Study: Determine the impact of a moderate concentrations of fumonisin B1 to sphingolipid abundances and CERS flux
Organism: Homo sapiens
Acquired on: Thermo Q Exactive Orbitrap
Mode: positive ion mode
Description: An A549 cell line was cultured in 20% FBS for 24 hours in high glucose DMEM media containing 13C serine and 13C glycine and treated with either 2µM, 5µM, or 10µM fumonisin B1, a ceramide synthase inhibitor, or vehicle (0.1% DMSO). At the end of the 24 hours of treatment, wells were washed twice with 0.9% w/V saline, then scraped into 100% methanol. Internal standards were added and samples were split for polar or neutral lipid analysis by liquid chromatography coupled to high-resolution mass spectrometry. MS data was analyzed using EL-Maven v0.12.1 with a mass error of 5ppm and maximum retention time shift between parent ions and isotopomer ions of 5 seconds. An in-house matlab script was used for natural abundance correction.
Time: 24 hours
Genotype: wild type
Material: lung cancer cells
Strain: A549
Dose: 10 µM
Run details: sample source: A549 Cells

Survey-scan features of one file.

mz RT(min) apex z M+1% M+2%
307.334 6.99 4.2e6 1 19 2
445.309 7.00 2.3e6 1 22 2
504.335 7.10 2.7e6 1 25 4
502.294 7.13 5.3e6 1 31 30
309.349 7.16 2.8e6 1 18 2
304.312 7.18 8.8e6 1 19 1
302.306 7.18 2.0e6 - - -
311.180 7.26 2.1e6 1 25 3
320.171 7.31 1.7e6 - - -
315.175 7.32 7.5e7 1 25 3
337.156 7.32 4.3e6 1 25 4
332.201 7.32 3.0e6 1 24 3
496.340 7.33 1.2e7 1 27 4
336.311 7.36 2.2e6 1 18 1
275.258 7.46 3.4e6 1 16 1
492.325 7.50 2.1e6 1 32 4
522.357 7.54 4.3e6 1 29 5
502.317 7.69 2.9e6 1 32 5
515.388 7.74 8.8e6 1 28 5
537.370 7.74 5.7e6 1 27 4
473.341 7.82 4.8e6 1 24 3
524.372 8.18 4.8e7 1 31 5
546.354 8.18 1.1e7 1 29 5
353.267 8.29 4.1e6 1 20 2
331.285 8.29 2.8e6 1 21 2
313.274 8.29 1.8e6 1 20 -
543.419 8.60 1.4e7 1 30 5
565.401 8.62 1.4e7 1 29 4
329.243 8.63 3.4e6 1 17 -
519.439 8.63 2.1e6 1 33 4
441.220 8.65 2.3e6 1 33 7
501.372 8.67 4.8e6 1 27 4
419.238 8.67 3.8e6 1 34 6
523.354 8.67 2.2e6 1 26 4
473.283 8.88 1.7e6 1 31 5
381.298 9.18 3.8e6 1 26 2
359.316 9.18 2.1e6 1 23 2
341.305 9.18 1.8e6 1 23 -
401.342 9.39 2.0e6 1 31 4
803.544 9.53 1.1e7 1 52 15
391.285 9.54 1.3e8 1 27 3
798.589 9.54 1.4e7 1 48 13
429.240 9.54 2.0e6 1 30 10
413.266 9.55 1.9e7 1 26 3
326.342 9.67 2.7e6 1 24 3
312.326 9.70 3.3e7 1 22 2
623.646 9.70 1.9e6 1 39 9
776.298 9.80 1.8e6 1 30 6
758.287 9.81 3.4e6 1 31 4
523.300 9.86 3.9e6 1 43 8
326.342 9.91 2.7e6 1 23 2
774.282 9.93 4.3e6 1 29 -
1378.784 9.95 2.8e6 1 75 41
1356.802 9.95 2.6e6 1 77 39
1373.830 9.95 2.5e6 1 74 41
338.342 10.00 5.7e7 1 25 3
675.677 10.00 1.0e7 1 49 11
360.324 10.00 1.0e7 1 23 3
321.315 10.00 2.0e6 1 24 -
385.274 10.02 1.8e6 1 28 -
884.545 10.10 5.2e6 1 54 -
889.500 10.10 3.7e6 1 54 -
849.508 10.10 2.6e6 1 58 18
867.519 10.10 1.9e6 1 56 17
725.513 10.13 4.2e6 1 39 10
340.358 10.13 3.8e6 1 22 -
540.504 10.21 6.6e6 1 36 6
734.500 10.21 2.1e6 1 36 9
729.545 10.21 1.8e6 1 42 10
623.387 10.32 3.0e6 1 38 8
549.489 10.37 2.0e6 1 35 7
775.456 10.40 2.4e6 2 82 -
838.560 10.40 1.8e6 - - -
737.508 10.44 2.0e6 - - -
575.504 10.47 4.4e6 1 37 7
852.561 10.48 1.9e6 1 53 13
599.504 10.54 1.3e7 1 39 9
876.561 10.54 8.8e6 1 51 14
881.516 10.54 5.3e6 1 50 12
859.534 10.54 3.8e6 1 52 13
647.423 10.54 2.2e6 1 45 10
665.434 10.54 2.4e6 1 45 11
763.523 10.57 2.2e6 1 43 11
774.282 10.60 1.8e6 1 32 -
850.547 10.61 2.2e6 1 41 -
845.592 10.61 2.9e6 1 54 14
625.520 10.64 2.1e7 1 45 10
902.576 10.64 1.8e7 1 53 14
885.550 10.64 6.8e6 1 53 16
675.544 10.65 2.6e7 1 41 20
907.532 10.65 6.9e6 1 50 14
753.544 10.66 7.4e6 1 44 10
340.357 10.66 2.5e6 1 27 -
758.287 10.68 3.6e6 1 31 5
776.297 10.68 2.8e6 1 28 -
886.581 10.70 3.0e6 1 55 37
780.539 10.70 1.8e6 1 37 11
678.507 10.71 4.2e7 1 40 9
700.489 10.71 3.2e6 1 39 -
702.508 10.71 2.1e6 1 44 17
